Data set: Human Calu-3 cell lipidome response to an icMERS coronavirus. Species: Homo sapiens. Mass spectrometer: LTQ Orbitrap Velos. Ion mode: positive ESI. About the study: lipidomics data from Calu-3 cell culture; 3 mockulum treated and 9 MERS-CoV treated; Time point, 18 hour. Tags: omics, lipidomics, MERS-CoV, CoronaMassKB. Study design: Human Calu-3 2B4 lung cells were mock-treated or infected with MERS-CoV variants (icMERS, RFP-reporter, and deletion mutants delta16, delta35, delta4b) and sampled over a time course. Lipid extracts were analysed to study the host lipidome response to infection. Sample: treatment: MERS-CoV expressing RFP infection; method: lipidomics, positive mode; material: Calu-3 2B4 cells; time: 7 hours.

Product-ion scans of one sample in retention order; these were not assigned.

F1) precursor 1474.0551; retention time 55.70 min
361.2227:9 364.3108:39 387.4017:16 388.4188:20 584.6311:8 587.5853:8 610.8678:8 612.7565:7 707.7993:8 714.7298:10 724.5992:57 725.6891:25 730.8448:11 731.9578:9 733.6932:10 744.7809:25 745.9022:6 750.5616:90 751.6709:100 768.6890:8 769.6498:8 782.8043:16 783.7812:14 928.7189:9 948.2332:8 974.0276:46 1234.8068:13 1302.6292:19

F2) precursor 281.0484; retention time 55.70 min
248.9877:3 265.0192:32 266.9985:5 281.0504:100

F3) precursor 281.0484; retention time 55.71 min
151.1691:4 156.0584:3 170.1926:5 175.2235:3 184.1323:3 221.2674:3 224.1945:3 245.2216:45 246.1599:21 263.2103:100 264.2086:49 265.0938:4 267.0755:3

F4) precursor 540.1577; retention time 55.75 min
147.0651:21 149.0444:50 149.0616:17 150.0432:13 151.0412:37 221.0836:7 223.0794:12 225.0584:7 281.0499:28 282.0509:27 283.0471:100 284.0477:33 285.0447:36 299.0596:14 300.0611:14 301.0578:52 302.0586:18 303.0553:21 328.9618:17 329.9632:9 330.9595:13 343.0142:13 345.0122:8 346.9727:16 347.9738:8 348.9701:11 417.0327:8 419.0315:23

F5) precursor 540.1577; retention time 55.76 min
282.1086:3 283.0824:12 284.0920:4 285.0919:5 301.0975:3 506.3908:3 507.2247:41 522.2701:8 523.2397:100

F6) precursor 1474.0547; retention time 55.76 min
364.3586:39 387.3366:12 484.3714:4 583.5858:8 591.7342:6 599.6873:8 704.9614:4 706.7986:31 723.0092:4 723.6371:5 724.7128:49 730.8945:7 737.6818:9 744.8979:36 750.0930:32 750.7108:100 756.7897:11 770.8695:9 782.8180:27 801.8617:7 887.8311:10 946.8320:17 955.0884:8 1415.4424:11

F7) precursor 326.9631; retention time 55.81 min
84.9448:6 99.0142:4 113.0216:4 127.0690:6 133.0073:6 139.0356:6 140.8368:5 152.1192:8 154.0441:6 174.9962:11 194.2355:4 207.1433:7 224.1077:6 229.2380:10 245.2578:12 246.1082:7 251.0273:100 255.2292:14 258.9567:8 266.1885:15 267.0297:42 273.2688:14 290.2405:9 292.2844:8 299.3617:5 308.2595:14 309.3556:18 310.3209:12

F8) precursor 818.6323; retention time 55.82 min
183.9872:100 552.5141:4 605.6844:3 607.6025:3 631.7485:3 632.7611:5 633.6746:28 677.6065:16 720.6755:4 758.6449:9 759.6210:38 760.6475:97 800.7452:6

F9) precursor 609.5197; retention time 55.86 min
135.0709:5 147.1733:3 169.1393:3 171.1443:4 173.1059:4 185.2009:4 187.1023:4 189.1745:4 199.2415:5 201.1944:4 203.1540:5 213.1860:4 227.2133:3 261.3151:4 267.2341:5 269.2435:8 277.3040:6 279.2944:100 285.2207:8 287.2758:7 303.2455:3 305.3372:28 311.2791:7 355.2840:6 517.5930:9 535.6326:7 573.7142:5 591.6140:36

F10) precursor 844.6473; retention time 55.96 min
99.8952:4 146.9813:11 179.8370:4 184.0728:100 200.0329:4 332.9565:4 490.7625:4 515.8950:4 526.6217:4 546.3032:4 551.7531:4 609.5676:4 661.5476:9 666.2986:4 785.5330:15

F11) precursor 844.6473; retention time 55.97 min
183.9525:7 659.7133:19 661.7899:6 703.8428:3 784.4772:13 785.6117:75 786.6753:100 826.7860:3

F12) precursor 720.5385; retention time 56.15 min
184.0727:100 185.0764:13 186.0772:4 578.5193:5 579.5227:41

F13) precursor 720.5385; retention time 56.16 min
183.9964:19 185.0514:3 577.6264:8 578.6354:18 579.5980:100 580.2521:3

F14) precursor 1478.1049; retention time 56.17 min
691.7368:3 692.6354:23 706.6036:4 716.9786:3 718.0013:6 718.7006:100 732.7761:18 733.7155:3 734.6785:4 744.7693:7 748.6671:3 760.6677:68 761.8734:4 774.7456:10 786.7094:28 800.8516:4 901.7618:4 943.7675:10 1419.1166:11

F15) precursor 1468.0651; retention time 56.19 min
390.2874:15 510.3729:9 577.7219:70 578.6754:52 603.6682:10 706.8866:10 707.6214:12 708.7669:8 709.6456:17 718.7438:51 719.7727:27 721.8584:17 732.6174:9 733.5203:15 734.6277:41 735.7991:77 736.6156:10 748.7124:12 749.7552:10 750.6220:64 751.6271:100 763.6505:41 775.8238:9 918.8071:16 919.8293:18 942.2505:21 967.9692:16 1410.1964:15

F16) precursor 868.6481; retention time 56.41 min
504.3985:4 586.3815:4 669.6288:4 683.7303:39 685.3904:3 781.7592:3 783.8022:11 808.7032:10 809.7142:27 810.6995:100 850.7530:12 851.7453:3

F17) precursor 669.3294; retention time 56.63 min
277.3025:13 295.2867:100 340.0464:36 651.2621:12 652.3493:97

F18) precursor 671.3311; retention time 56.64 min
277.3308:11 278.2234:3 295.3027:64 296.3039:21 297.2878:31 340.1121:11 341.0704:10 342.0132:17 652.4606:4 653.4170:18 654.3342:100

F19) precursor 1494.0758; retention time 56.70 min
364.3890:5 392.4280:6 603.6904:36 604.6473:47 627.6788:13 733.8118:12 734.7031:100 735.6820:74 744.7698:18 745.6342:19 748.8928:16 749.7515:14 750.5889:23 751.7291:26 760.7662:76 761.6817:78 762.7195:7 768.5951:14 769.6694:16 774.7601:15 775.8159:19 788.7303:6 918.7887:6 944.7855:11 991.9751:7 995.1514:5 996.0298:10 1436.3101:7

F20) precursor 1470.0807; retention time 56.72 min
364.3171:44 603.0526:10 603.7866:100 604.7120:51 708.9943:5 709.7990:5 721.6898:4 726.6842:28 727.7479:52 728.7645:4 744.7687:45 745.7522:46 885.3748:4 967.3180:15 968.0653:18 1018.8285:4 1330.2703:13 1423.4763:4 1427.2930:5

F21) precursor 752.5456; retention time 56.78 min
359.2993:18 360.2858:27 361.2758:18 363.3156:15 364.3054:49 365.3054:59 366.2922:26 387.3165:12 388.3236:24 389.3403:19 390.3183:52 391.3063:6 392.3548:68 393.3350:100 394.3270:56 611.5991:73 693.6003:3 733.6917:13 734.6353:61

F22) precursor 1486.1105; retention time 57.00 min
577.5802:5 627.6733:11 718.6797:71 719.7801:4 732.8007:17 767.8523:6 768.7020:100 782.7849:15 901.6956:7 951.8372:7 1427.2252:8

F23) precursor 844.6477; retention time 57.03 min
146.9812:5 184.0726:100 310.0025:20 462.3354:3 659.5976:12 661.5453:4 703.5723:4 785.5268:6

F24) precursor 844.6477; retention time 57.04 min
184.0052:7 310.0794:4 462.3899:12 633.7371:3 645.7505:4 658.8961:4 659.7513:100 703.6650:14 784.7261:6 785.7108:30 786.7210:39 826.7749:8

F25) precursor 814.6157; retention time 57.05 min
184.0074:100 185.0015:19 185.9926:3 755.6983:7 771.6097:4

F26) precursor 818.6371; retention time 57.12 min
184.0036:53 550.3976:7 633.6479:29 635.6155:4 676.6443:6 677.6282:21 758.6947:11 759.6174:100 774.6371:6 775.6161:16

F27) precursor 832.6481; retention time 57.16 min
146.9813:31 184.0726:100 341.3034:6 369.1555:5 369.2085:3 627.5317:11 649.5131:65 773.5060:8

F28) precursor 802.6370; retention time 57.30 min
184.0214:100 185.0383:19 186.0070:4 387.4025:3 390.3566:14 413.3927:6 416.3298:10 442.4221:3 603.6572:7 743.6774:3 784.7931:5

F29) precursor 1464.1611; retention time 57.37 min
718.7014:6 719.8622:13 720.7042:100 734.7158:12 744.6823:73 745.6954:9 746.6901:6 758.6789:14 903.7744:6 927.7440:10 1405.1768:6

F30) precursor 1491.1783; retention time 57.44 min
720.6709:5 721.6620:6 744.6729:55 745.6898:75 746.7161:100 747.6862:72 758.6763:10 759.6992:13 760.6946:14 761.7166:11 770.7191:5 771.6702:6 927.7263:5 928.7690:8 929.8092:6 930.7489:5 1432.1982:8

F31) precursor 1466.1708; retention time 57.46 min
719.9100:6 720.7542:100 721.7307:75 722.7175:40 734.7406:13 735.7509:10 736.7255:4 744.7239:28 745.7393:50 746.7121:86 747.7279:6 748.7042:3 758.6929:6 759.7266:11 760.7245:16 903.7635:6 904.7942:4 927.8163:3 928.8176:6 929.7722:8 1407.2384:11

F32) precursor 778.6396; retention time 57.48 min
104.1065:4 120.9653:3 124.9991:4 146.9812:4 164.0081:4 184.0726:100 185.0764:35 186.0771:34 187.0805:8 389.3019:5 462.3315:3 490.3653:4 637.5115:7

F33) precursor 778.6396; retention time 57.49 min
184.0125:12 185.0247:5 186.0628:4 386.3806:4 387.3681:6 388.3678:4 389.3987:36 390.3461:100 391.3492:12 392.3742:18 393.3726:13 394.3749:6 416.3666:6 490.4981:4 523.4837:3 579.6869:3 593.6731:7 637.6696:71 719.6684:4 735.6652:8 760.7379:24

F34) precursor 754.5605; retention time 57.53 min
93.0692:5 95.0851:7 97.1002:3 105.0689:3 109.1004:4 120.9657:45 145.9964:5 146.9812:13 147.1172:4 164.0079:85 206.8574:3 266.2827:8 267.2857:8 364.2605:7 365.2634:14 366.2662:7 389.3050:34 390.3071:76 391.3100:47 441.2344:7 447.2607:4 571.4602:4 591.5329:100 613.5146:93 624.6324:3 695.4973:8 711.4893:20 754.5638:6

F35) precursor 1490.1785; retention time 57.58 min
720.6007:7 744.6550:67 745.6702:18 746.6499:100 758.6703:12 760.6967:12 770.6619:5 927.6934:9 929.7577:5 1431.1525:6

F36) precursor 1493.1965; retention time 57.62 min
746.0155:9 746.7914:100 747.6919:95 748.6842:8 749.6863:3 760.7484:15 761.7173:16 929.8175:8 930.7848:9 1434.2432:6

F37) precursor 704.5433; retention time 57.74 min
184.0143:3 339.3027:21 340.3079:32 341.3069:17 364.3103:77 365.2826:100 366.2770:53 390.2457:4 391.3181:7 392.3157:4 563.6017:5 685.6349:21 686.6176:36

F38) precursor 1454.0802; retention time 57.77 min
124.9990:10 181.2083:5 184.0728:100 185.0767:10 236.8018:4 271.2144:4 305.0749:5 369.0236:4 389.3015:7 455.7867:6 562.8382:5 620.1971:4 692.6664:4 816.4452:5 1399.6556:5

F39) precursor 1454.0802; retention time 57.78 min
339.2894:6 364.2713:45 365.2513:11 389.3199:21 390.3174:13 561.5875:6 562.6277:5 611.6037:9 612.6334:8 702.6061:33 703.6294:25 720.7278:3 734.7537:7 735.6763:5 752.6219:100 753.6454:95 777.7305:3 924.9097:10 925.9197:15 974.8069:10 975.9199:16

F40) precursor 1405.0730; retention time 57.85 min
339.3126:16 340.3181:10 364.3028:37 365.2860:23 366.2659:4 561.5754:9 562.6694:15 563.6265:9 684.6654:4 685.7040:4 686.6925:3 702.7023:60 703.6834:100 704.6577:52 924.9457:9 925.9220:28 926.9304:27

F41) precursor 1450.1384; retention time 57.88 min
746.6182:61 747.7037:100 748.6779:60

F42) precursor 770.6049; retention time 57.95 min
184.0344:40 504.4119:3 629.6366:100 709.7278:5 710.6579:48 711.6133:16

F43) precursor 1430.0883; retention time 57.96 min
339.2941:20 364.2552:21 390.3057:38 462.4000:4 561.5880:9 587.5967:16 684.6354:4 702.5992:64 710.6479:5 726.6661:4 727.8433:11 728.6552:100 950.8450:46

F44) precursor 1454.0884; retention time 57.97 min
91.9493:5 109.1012:6 124.9998:7 161.0583:5 184.0725:100 244.0222:6 244.7271:6 266.0827:6 330.0920:7 339.2877:36 364.2621:8 389.3051:19 392.1890:6 436.7268:6 441.8997:7 1065.4559:7

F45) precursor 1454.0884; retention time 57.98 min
364.2784:18 389.3680:8 390.3410:4 392.3297:11 561.6129:4 611.6176:9 702.6204:26 734.7245:3 750.7482:5 751.8455:15 752.6816:100 924.9200:6 952.8870:6 975.0302:12

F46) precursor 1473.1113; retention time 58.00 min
629.7477:17 630.6049:20 631.6433:3 703.8888:5 704.6702:5 728.8032:13 742.6919:5 744.6505:4 746.5988:63 768.8317:7 769.6682:4 770.6510:8 771.9161:21 772.6300:100 843.6995:8 911.8169:5 913.4312:10 953.9225:3 994.8807:64 1135.0840:7 1217.6691:4 1290.6769:6 1429.2847:4 1430.9235:4 1456.1188:12 1457.3756:3

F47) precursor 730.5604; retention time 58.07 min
184.0727:64 339.2881:63 340.2916:100 341.2943:61 390.2767:11 391.2783:17 392.2814:11 712.5553:5 730.5530:8

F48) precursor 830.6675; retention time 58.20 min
184.0032:43 532.5788:3 605.7702:4 629.8354:3 630.7920:6 631.7294:75 645.6866:69 647.7537:10 689.6589:50 690.6276:4 707.6427:8 748.7323:4 757.7278:5 771.5777:100 772.6723:17 773.7260:5 774.5095:4 787.6385:45 797.6179:3 800.5422:6 803.3849:3 812.8792:19 813.8375:5

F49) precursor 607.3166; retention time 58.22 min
216.1762:8 223.0391:21 224.0687:12 241.1070:25 242.0961:19 243.1477:10 271.2552:24 272.2477:33 273.2475:22 279.1611:79 280.1429:85 281.1641:21 297.1623:23 298.1704:28 299.1438:9 335.2729:55 336.2693:94 337.2567:63 343.1429:10 344.1437:10 354.2373:12 438.2425:13 493.3513:15 494.3174:47 495.2872:30 549.4366:13 550.4067:67 551.3961:100

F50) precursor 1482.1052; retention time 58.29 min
720.0303:18 720.7283:100 721.7740:7 722.7668:7 730.8344:4 734.7704:20 735.8167:16 736.8014:8 746.8121:10 747.8445:20 748.7347:16 749.8321:6 761.3329:4 762.6823:81 763.9294:12 764.9111:4 776.8700:19 945.8470:12 1003.1622:3 1423.3104:13

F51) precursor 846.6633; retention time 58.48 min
183.9796:28 661.6594:36 705.6279:11 786.6027:14 787.6249:80 788.6789:100
